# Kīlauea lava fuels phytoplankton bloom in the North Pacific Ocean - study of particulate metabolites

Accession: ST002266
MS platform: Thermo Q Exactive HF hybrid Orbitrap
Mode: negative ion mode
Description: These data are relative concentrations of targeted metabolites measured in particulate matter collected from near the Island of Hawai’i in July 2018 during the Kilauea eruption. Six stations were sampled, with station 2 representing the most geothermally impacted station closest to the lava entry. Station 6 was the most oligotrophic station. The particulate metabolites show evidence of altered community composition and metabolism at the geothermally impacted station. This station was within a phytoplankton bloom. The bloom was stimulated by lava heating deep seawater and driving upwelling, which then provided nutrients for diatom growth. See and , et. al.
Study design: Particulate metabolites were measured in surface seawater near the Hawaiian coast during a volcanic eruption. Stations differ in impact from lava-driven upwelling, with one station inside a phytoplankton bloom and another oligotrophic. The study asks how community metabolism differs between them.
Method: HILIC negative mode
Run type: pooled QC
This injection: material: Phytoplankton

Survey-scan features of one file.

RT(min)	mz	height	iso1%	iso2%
4.32	216.8301	1.1e5	-	-
4.32	156.9958	7.1e4	-	-
4.32	137.0266	6.4e4	-	-
4.33	284.2680	3.0e5	-	-
4.33	125.8991	2.0e5	-	-
4.33	227.7301	1.3e5	-	-
4.33	437.8026	1.0e5	-	-
4.33	128.0343	5.5e4	-	-
4.35	338.9098	1.9e5	-	-
4.35	281.2487	1.3e5	-	-
4.35	435.8048	1.2e5	-	-
4.35	238.1086	7.6e4	-	-
4.35	134.8937	7.3e4	-	-
4.35	169.8333	7.0e4	-	-
4.36	348.8699	1.6e5	-	-
4.36	72.9919	7.5e4	-	-
4.38	60.9735	1.2e5	-	-
4.38	185.0119	1.1e5	-	-
4.38	215.0921	8.2e4	-	-
4.38	156.9434	6.8e4	-	-
4.38	115.9386	6.8e4	-	-
4.39	265.1483	1.2e5	-	-
4.41	649.8092	6.5e4	-	-
4.42	112.9982	8.4e4	-	-
4.42	117.0183	7.8e4	-	-
4.42	170.0817	5.7e4	-	-
4.44	152.0374	2.0e5	-	-
4.44	60.9669	1.0e5	-	-
4.44	366.0355	1.0e5	-	-
4.44	107.9331	6.2e4	-	-
4.45	105.9349	1.5e5	-	-
4.45	134.8643	8.5e4	-	-
4.49	60.8694	3.5e5	-	-
4.49	87.0076	1.5e5	-	-
4.49	118.9258	8.6e4	-	-
4.49	127.8963	8.1e4	-	-
4.50	74.9926	3.4e5	-	-
4.50	152.0378	2.9e5	-	-
4.50	302.0665	1.5e5	-	-
4.50	61.0358	1.5e5	-	-
